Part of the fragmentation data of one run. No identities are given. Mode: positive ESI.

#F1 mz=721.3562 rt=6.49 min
HIGH (above 50% of base peak): m/z 217.7702, 721.3553
LOW (below 15%): m/z 73.9980, 103.1417, 109.9388, 189.8848, 303.3210, 524.9245, 561.2612, 674.1026

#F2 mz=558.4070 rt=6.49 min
HIGH (above 50% of base peak): m/z 74.0970
MID (15-50%): m/z 429.2552
LOW (below 15%): m/z 57.0706, 86.0969, 317.1302, 373.1934, 485.3173

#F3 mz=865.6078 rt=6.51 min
HIGH (above 50% of base peak): m/z 495.2994
MID (15-50%): m/z 218.2764, 393.2976
LOW (below 15%): m/z 217.8144, 218.2508, 303.3275, 469.9169, 616.3790

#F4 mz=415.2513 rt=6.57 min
HIGH (above 50% of base peak): m/z 225.0430, 229.0015, 241.0378, 257.0326, 415.2514
MID (15-50%): m/z 214.9860, 227.0224, 253.0738, 267.0897, 283.0844

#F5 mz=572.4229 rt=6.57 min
HIGH (above 50% of base peak): m/z 74.0971
MID (15-50%): m/z 387.2083, 443.2710
LOW (below 15%): m/z 57.0706, 275.0824, 331.1457, 499.3342

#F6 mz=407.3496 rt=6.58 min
HIGH (above 50% of base peak): m/z 407.3492
LOW (below 15%): m/z 69.0151, 83.0106, 228.8745

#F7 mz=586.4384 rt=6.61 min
HIGH (above 50% of base peak): m/z 74.0970
MID (15-50%): m/z 401.2238, 457.2866
LOW (below 15%): m/z 57.0706, 218.1665, 289.0984, 345.1609, 513.3492

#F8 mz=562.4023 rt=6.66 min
HIGH (above 50% of base peak): m/z 74.0971
MID (15-50%): m/z 57.0706, 219.0128, 377.1864, 433.2498
LOW (below 15%): m/z 55.9105, 218.9865, 303.3281, 452.0085, 489.3147

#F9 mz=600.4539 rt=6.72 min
HIGH (above 50% of base peak): m/z 74.0970, 471.3017
MID (15-50%): m/z 415.2391, 527.3643
LOW (below 15%): m/z 57.0706, 218.1545, 218.1813, 303.1127, 359.1765

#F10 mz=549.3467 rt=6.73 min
HIGH (above 50% of base peak): m/z 549.3474
LOW (below 15%): m/z 74.0970, 94.9117, 206.0711, 273.9754

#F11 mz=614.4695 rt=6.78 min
HIGH (above 50% of base peak): m/z 74.0970
MID (15-50%): m/z 57.0706, 373.1927, 429.2544, 485.3174, 541.3798
LOW (below 15%): m/z 53.9230, 317.1292, 485.3972

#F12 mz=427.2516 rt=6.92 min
HIGH (above 50% of base peak): m/z 214.9857, 229.0015, 427.2512
MID (15-50%): m/z 197.0110, 198.9907, 213.0065, 232.9962, 247.0121, 265.0735, 281.0689

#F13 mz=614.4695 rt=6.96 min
HIGH (above 50% of base peak): m/z 74.0970, 429.2550
MID (15-50%): m/z 57.0706, 317.1298, 373.1917, 485.3171
LOW (below 15%): m/z 297.1595, 417.2641, 541.3814, 594.0238

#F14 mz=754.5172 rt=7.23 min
HIGH (above 50% of base peak): m/z 74.0971, 535.2977
MID (15-50%): m/z 57.0706, 423.1716, 479.2354, 591.3597, 647.4249
LOW (below 15%): m/z 65.0508, 243.0437, 367.1086

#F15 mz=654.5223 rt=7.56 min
HIGH (above 50% of base peak): m/z 159.0203, 215.0830
MID (15-50%): m/z 57.0706
LOW (below 15%): m/z 69.0702, 89.8762, 97.1013, 233.0886, 271.1450, 303.3167, 504.3809

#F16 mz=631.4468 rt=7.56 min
HIGH (above 50% of base peak): m/z 293.1276, 474.3134
MID (15-50%): m/z 306.1243, 362.1866, 418.2497, 530.3759
LOW (below 15%): m/z 71.0413, 71.8861, 212.1431, 586.4350

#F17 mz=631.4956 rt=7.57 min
HIGH (above 50% of base peak): m/z 293.1273, 474.3130
MID (15-50%): m/z 217.7584, 217.7851, 362.1863, 418.2496, 530.3757
LOW (below 15%): m/z 57.0706, 306.1242, 586.4343

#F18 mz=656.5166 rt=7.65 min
HIGH (above 50% of base peak): m/z 74.0970, 471.3021
MID (15-50%): m/z 415.2386, 527.3643
LOW (below 15%): m/z 57.0706, 69.0703, 345.1608, 359.1770, 583.4301

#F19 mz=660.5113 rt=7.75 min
HIGH (above 50% of base peak): m/z 74.0970
MID (15-50%): m/z 57.0706, 363.1719
LOW (below 15%): m/z 136.9913, 198.8663, 251.0472, 307.1090, 419.2323, 475.2941, 552.0552

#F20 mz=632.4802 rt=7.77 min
HIGH (above 50% of base peak): m/z 217.9779, 307.1094, 363.1716
MID (15-50%): m/z 251.0476, 419.2345
LOW (below 15%): m/z 67.9990, 205.2603, 303.3157, 303.3489, 509.9980

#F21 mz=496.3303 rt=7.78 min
HIGH (above 50% of base peak): m/z 74.0970
LOW (below 15%): m/z 57.0705, 129.1202, 326.2931

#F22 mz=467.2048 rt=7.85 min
HIGH (above 50% of base peak): m/z 198.9647, 355.0795, 467.2049
MID (15-50%): m/z 62.9824, 242.9545, 311.0897
LOW (below 15%): m/z 51.9106, 51.9132, 198.9859, 224.9448

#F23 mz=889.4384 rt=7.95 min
HIGH (above 50% of base peak): m/z 467.2047
MID (15-50%): m/z 198.9648, 242.9547, 311.0890, 355.0793
LOW (below 15%): m/z 62.9824, 71.0754, 91.0574, 131.1510, 467.1314

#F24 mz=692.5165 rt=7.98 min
HIGH (above 50% of base peak): m/z 535.3335
MID (15-50%): m/z 479.2708, 591.3953
LOW (below 15%): m/z 57.0704, 222.7585, 235.1265, 385.2282, 423.2102, 429.8489, 647.4519

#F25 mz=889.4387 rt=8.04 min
HIGH (above 50% of base peak): m/z 467.2040
MID (15-50%): m/z 198.9648, 242.9554, 311.0886, 355.0805
LOW (below 15%): m/z 62.9822, 467.1299, 490.7955, 705.3690

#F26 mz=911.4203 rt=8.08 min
HIGH (above 50% of base peak): m/z 467.2046
MID (15-50%): m/z 198.9648, 242.9535, 311.0901, 355.0797
LOW (below 15%): m/z 467.1311, 544.8712, 685.4694, 734.0038

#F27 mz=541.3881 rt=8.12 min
HIGH (above 50% of base peak): m/z 74.0970
LOW (below 15%): m/z 57.0707, 91.0446, 303.3230

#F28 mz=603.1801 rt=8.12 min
HIGH (above 50% of base peak): m/z 467.2046
MID (15-50%): m/z 198.9646, 242.9553, 311.0894, 355.0795
LOW (below 15%): m/z 62.9822, 224.9446, 303.3208, 317.0147, 347.9904

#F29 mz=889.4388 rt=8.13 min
HIGH (above 50% of base peak): m/z 467.2049
MID (15-50%): m/z 198.9648, 242.9547, 311.0904, 355.0797
LOW (below 15%): m/z 62.9823, 303.3318

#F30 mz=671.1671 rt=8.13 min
HIGH (above 50% of base peak): m/z 467.2048
MID (15-50%): m/z 198.9648, 311.0899, 355.0797
LOW (below 15%): m/z 51.9105, 62.9823, 242.9553

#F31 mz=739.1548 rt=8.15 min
HIGH (above 50% of base peak): m/z 467.2048
MID (15-50%): m/z 198.9644, 355.0796
LOW (below 15%): m/z 51.9104, 62.9826, 242.9546, 303.3511, 311.0893

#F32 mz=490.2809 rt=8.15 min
HIGH (above 50% of base peak): m/z 202.9621, 218.2334, 220.9726
LOW (below 15%): m/z 57.0708, 71.0862, 145.1044, 303.3244, 333.0970, 363.6789

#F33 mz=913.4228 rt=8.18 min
HIGH (above 50% of base peak): m/z 198.9644, 467.2050, 468.2087, 469.2053
MID (15-50%): m/z 242.9548, 311.0905, 355.0793, 356.0814, 357.0782
LOW (below 15%): m/z 200.9608

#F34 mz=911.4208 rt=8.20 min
HIGH (above 50% of base peak): m/z 467.2047
MID (15-50%): m/z 198.9647, 311.0896, 355.0793
LOW (below 15%): m/z 242.9543

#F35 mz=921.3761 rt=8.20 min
HIGH (above 50% of base peak): m/z 248.9124, 454.8646
MID (15-50%): m/z 262.8918, 291.8947, 292.9017, 361.0375, 472.8738, 566.9918, 585.0034, 697.1229

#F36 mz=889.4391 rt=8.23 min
HIGH (above 50% of base peak): m/z 467.2048
MID (15-50%): m/z 198.9649, 242.9547, 311.0898, 355.0805
LOW (below 15%): m/z 62.9822, 220.8085, 467.1313, 786.9846, 795.1030

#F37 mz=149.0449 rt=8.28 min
HIGH (above 50% of base peak): m/z 73.0475, 91.0579, 93.0371, 121.0285, 149.0452
MID (15-50%): m/z 75.0268, 97.0366

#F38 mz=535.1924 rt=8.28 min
HIGH (above 50% of base peak): m/z 467.2044
MID (15-50%): m/z 198.9646, 218.0033, 242.9546, 311.0878, 355.0800
LOW (below 15%): m/z 62.9824, 72.0597, 217.9777, 303.3264

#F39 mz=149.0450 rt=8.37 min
HIGH (above 50% of base peak): m/z 91.0580, 121.0288
MID (15-50%): m/z 65.0394, 72.9377, 73.0475, 75.0269, 93.0370, 115.9706, 149.0447
LOW (below 15%): m/z 116.9727

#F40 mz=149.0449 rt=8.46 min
HIGH (above 50% of base peak): m/z 91.0579, 93.0368, 121.0289, 149.0448
MID (15-50%): m/z 65.0394, 73.0474, 75.0268, 113.9642, 115.9700, 131.9747

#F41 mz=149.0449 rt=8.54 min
HIGH (above 50% of base peak): m/z 91.0580, 149.0449
MID (15-50%): m/z 73.0473, 75.0267, 93.0368, 107.9062, 113.9638, 115.9704, 121.0284, 143.9277

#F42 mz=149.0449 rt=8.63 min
HIGH (above 50% of base peak): m/z 91.0577, 93.0372, 115.9702, 149.0441
MID (15-50%): m/z 73.0472, 75.0265, 107.9060, 116.9663, 121.0285, 143.9271

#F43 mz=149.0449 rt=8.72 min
HIGH (above 50% of base peak): m/z 73.0472, 91.0581, 93.0372, 121.0285, 149.0447
MID (15-50%): m/z 75.0267, 107.9061, 115.9702, 138.9857, 143.9276

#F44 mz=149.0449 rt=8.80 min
HIGH (above 50% of base peak): m/z 91.0581, 149.0445
MID (15-50%): m/z 65.0391, 73.0475, 75.0268, 93.0371, 107.9060, 115.9702, 116.9663, 121.0289

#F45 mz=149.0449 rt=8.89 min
HIGH (above 50% of base peak): m/z 91.0579, 93.0372, 149.0437
MID (15-50%): m/z 73.0473, 75.0266, 107.9062, 115.9700, 116.9663, 121.0284, 138.9864

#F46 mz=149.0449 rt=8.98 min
HIGH (above 50% of base peak): m/z 91.0579, 93.0371, 149.0441
MID (15-50%): m/z 73.0472, 75.0268, 107.9064, 115.9704, 121.0287, 138.9859, 143.9269

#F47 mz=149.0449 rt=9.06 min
HIGH (above 50% of base peak): m/z 91.0579
MID (15-50%): m/z 73.0472, 75.0268, 93.0372, 115.9703, 121.0284, 143.9273, 149.0440
LOW (below 15%): m/z 107.9061, 121.0387

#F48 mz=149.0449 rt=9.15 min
HIGH (above 50% of base peak): m/z 91.0579, 149.0452
MID (15-50%): m/z 73.0475, 75.0266, 93.0368, 115.9703, 121.0285
LOW (below 15%): m/z 107.9059, 116.9663, 143.8443

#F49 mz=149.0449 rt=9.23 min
HIGH (above 50% of base peak): m/z 91.0578
MID (15-50%): m/z 73.0473, 75.0267, 93.0372, 115.9703, 121.0292, 149.0445
LOW (below 15%): m/z 107.9060, 116.9667, 143.9266

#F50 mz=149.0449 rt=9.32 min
HIGH (above 50% of base peak): m/z 73.0475, 91.0579
MID (15-50%): m/z 75.0266, 93.0373, 115.9701, 116.9665, 121.0285, 149.0448
LOW (below 15%): m/z 107.9063, 138.9870

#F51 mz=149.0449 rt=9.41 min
HIGH (above 50% of base peak): m/z 91.0580
MID (15-50%): m/z 73.0472, 75.0268, 93.0373, 115.9702, 121.0284, 149.0446
LOW (below 15%): m/z 65.0393, 107.9059, 116.9655

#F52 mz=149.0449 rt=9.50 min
HIGH (above 50% of base peak): m/z 91.0578, 149.0443
MID (15-50%): m/z 73.0474, 75.0265, 93.0372, 115.9703, 121.0286
LOW (below 15%): m/z 65.0392, 79.9492, 116.9664

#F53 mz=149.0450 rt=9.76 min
HIGH (above 50% of base peak): m/z 91.0579, 149.0450
MID (15-50%): m/z 73.0475, 75.0269, 93.0374, 121.0285
LOW (below 15%): m/z 65.0392, 115.9702, 131.0315

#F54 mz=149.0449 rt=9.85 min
HIGH (above 50% of base peak): m/z 91.0579
MID (15-50%): m/z 73.0472, 75.0265, 93.0371, 115.9701, 121.0285, 149.0447
LOW (below 15%): m/z 107.9062, 116.9662, 121.0645

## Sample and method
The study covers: Botrytis cinerea, Bacillus subtilis
Acquired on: Q Exactive HF
Preparation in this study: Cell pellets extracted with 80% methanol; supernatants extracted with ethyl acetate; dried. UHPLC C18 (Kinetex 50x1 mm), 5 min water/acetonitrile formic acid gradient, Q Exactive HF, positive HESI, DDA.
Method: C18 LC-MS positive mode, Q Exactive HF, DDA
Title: Botrytis-Bacillus - Interaction
Accession: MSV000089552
